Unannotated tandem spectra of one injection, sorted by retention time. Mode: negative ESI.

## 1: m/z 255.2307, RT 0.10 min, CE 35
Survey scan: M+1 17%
166.0518 30
234.8778 11
255.2307 999

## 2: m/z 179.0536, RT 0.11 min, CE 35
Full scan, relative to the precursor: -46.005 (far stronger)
87.0069 999
108.9315 880
161.0433 948
179.0527 768

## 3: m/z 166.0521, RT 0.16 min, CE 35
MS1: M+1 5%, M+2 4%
68.9939 35
79.9554 350
80.9631 29
122.9655 12
166.0519 999

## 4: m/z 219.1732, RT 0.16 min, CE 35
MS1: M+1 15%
219.0787 12
219.1170 6
219.1732 999
219.2112 6
219.2159 9
219.2595 12

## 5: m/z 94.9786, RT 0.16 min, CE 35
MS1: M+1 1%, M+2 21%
76.9681 999
94.9786 836

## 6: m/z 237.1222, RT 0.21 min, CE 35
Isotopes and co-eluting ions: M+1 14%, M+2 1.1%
118.1561 13
123.0025 15
137.8958 13
166.0521 412
193.1321 158
237.1222 999

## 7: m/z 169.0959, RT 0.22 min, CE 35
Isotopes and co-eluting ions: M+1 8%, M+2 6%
58.9880 18
71.0119 89
82.0277 26
125.0951 47
140.0688 34
142.1209 40
169.0959 999

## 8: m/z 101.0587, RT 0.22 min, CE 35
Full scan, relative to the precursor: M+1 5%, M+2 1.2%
56.9941 782
60.9913 469
61.9865 118
99.0406 37
101.0587 999

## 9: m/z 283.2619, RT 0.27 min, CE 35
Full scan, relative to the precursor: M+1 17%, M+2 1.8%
59.5178 10
106.2507 13
157.2932 13
166.0517 35
244.5392 17
283.2619 999

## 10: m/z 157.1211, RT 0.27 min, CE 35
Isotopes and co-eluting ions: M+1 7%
90.9695 113
113.0590 109
116.8979 20
139.0735 25
150.0961 18
157.1212 999

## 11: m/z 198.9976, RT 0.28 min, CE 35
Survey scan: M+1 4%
58.9921 213
68.9939 260
128.9947 999
146.9853 121
180.9421 32

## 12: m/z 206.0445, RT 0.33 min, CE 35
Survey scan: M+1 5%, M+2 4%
79.9553 76
166.0520 999

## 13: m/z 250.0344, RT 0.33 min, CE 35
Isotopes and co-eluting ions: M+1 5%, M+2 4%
166.0520 999

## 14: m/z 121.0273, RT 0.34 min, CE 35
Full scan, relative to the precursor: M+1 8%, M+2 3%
78.9571 81
79.9556 209
80.8794 92
93.0325 191
121.0273 999

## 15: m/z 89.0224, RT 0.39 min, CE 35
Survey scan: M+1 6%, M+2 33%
59.0121 55
73.0095 66
89.0225 999

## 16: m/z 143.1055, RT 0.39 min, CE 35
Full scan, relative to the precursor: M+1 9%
55.9187 28
71.0047 32
76.9894 76
78.9545 31
90.0571 39
99.0429 127
101.8775 38
143.1054 999

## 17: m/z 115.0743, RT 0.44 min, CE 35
63.9629 40
64.0058 46
68.9937 97
71.0120 999
71.0484 143
72.0436 43
80.9057 43
96.8582 47
103.0135 45
115.0743 641

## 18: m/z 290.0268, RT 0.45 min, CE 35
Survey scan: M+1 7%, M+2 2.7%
52.8294 43
74.6671 44
79.7726 41
91.2423 88
120.9775 44
166.0520 999
206.4300 48

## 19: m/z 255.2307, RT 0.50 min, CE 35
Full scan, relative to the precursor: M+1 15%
74.8782 11
155.0079 12
158.8668 11
166.0521 39
194.9219 10
255.2307 999

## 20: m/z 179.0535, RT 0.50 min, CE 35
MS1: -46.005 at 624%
50.9723 476
51.9240 454
56.9674 489
87.0068 999
161.0430 868
179.0538 842

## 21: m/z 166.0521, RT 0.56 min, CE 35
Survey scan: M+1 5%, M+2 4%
68.9939 42
79.9554 388
80.9632 32
122.9651 12
166.0520 999

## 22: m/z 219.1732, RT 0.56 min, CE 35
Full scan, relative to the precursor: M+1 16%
219.0946 7
219.1149 7
219.1383 16
219.1733 999
219.2186 10
219.2638 10

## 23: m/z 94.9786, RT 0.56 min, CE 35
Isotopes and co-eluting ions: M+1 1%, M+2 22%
76.9681 999
94.9786 877

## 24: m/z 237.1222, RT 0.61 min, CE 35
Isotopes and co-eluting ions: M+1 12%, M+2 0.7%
166.0520 421
193.1324 150
237.1223 999

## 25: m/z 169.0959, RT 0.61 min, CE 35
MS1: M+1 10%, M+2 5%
66.0330 29
71.0119 58
81.9509 27
101.0378 20
125.0948 65
128.9455 22
142.1211 28
169.0958 999

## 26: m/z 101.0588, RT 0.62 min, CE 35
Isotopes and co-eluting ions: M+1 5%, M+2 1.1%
56.9941 942
60.9913 481
61.9865 73
99.0406 53
101.0587 999

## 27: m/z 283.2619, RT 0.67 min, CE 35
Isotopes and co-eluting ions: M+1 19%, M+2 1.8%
61.9164 11
128.9230 11
130.0029 13
166.0524 42
283.2619 999

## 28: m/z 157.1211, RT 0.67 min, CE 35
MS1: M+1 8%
74.9920 36
84.9953 18
90.9694 104
97.0640 19
113.0589 77
157.1212 999

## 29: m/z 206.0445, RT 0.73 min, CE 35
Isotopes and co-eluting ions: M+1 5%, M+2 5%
79.9553 65
166.0520 999

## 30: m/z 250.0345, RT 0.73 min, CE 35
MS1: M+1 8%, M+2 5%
166.0520 999

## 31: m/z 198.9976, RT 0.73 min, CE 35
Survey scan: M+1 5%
58.9921 242
68.9939 267
128.9946 999
146.9852 153

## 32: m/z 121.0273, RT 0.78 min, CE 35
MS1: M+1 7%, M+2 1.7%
54.9580 53
70.9571 58
78.9553 73
79.9554 99
82.0598 58
93.0328 147
102.9630 63
121.0273 999

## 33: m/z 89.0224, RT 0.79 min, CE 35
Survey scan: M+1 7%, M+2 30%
59.0120 35
73.0097 71
89.0224 999

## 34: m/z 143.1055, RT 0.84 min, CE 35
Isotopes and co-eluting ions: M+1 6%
64.9385 32
76.9896 39
84.9349 44
95.0345 44
99.0431 120
143.1053 999

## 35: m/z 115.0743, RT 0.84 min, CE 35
58.9943 44
59.0120 57
68.9939 105
71.0120 999
71.0483 178
97.0274 45
115.0744 696

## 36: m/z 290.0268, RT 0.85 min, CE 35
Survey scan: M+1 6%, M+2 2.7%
57.9829 38
105.9892 51
166.0519 999
171.9489 48
218.8041 45

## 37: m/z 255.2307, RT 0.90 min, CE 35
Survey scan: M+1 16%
51.0376 8
80.0213 8
92.9128 10
98.1143 9
166.0523 29
203.9878 9
255.2307 999

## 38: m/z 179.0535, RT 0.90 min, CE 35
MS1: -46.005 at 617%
87.0071 999
95.0034 604
126.8881 690
159.0292 639
161.0436 763
179.0538 786

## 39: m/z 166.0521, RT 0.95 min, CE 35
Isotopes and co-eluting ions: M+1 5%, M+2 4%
68.9940 38
79.9554 350
80.9633 30
166.0520 999

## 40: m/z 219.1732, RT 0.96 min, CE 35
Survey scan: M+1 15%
219.0894 13
219.1139 9
219.1733 999
219.2188 9
219.2678 8

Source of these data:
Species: Mus musculus
Acquired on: Thermo Q Exactive Orbitrap
This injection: time: embryonic day 18; material: fetal brain; genotype: wild type dam; health: normal pregnancy (euglycemic); treatment: 13C-glucose infusion of dam for 3 hours
Study: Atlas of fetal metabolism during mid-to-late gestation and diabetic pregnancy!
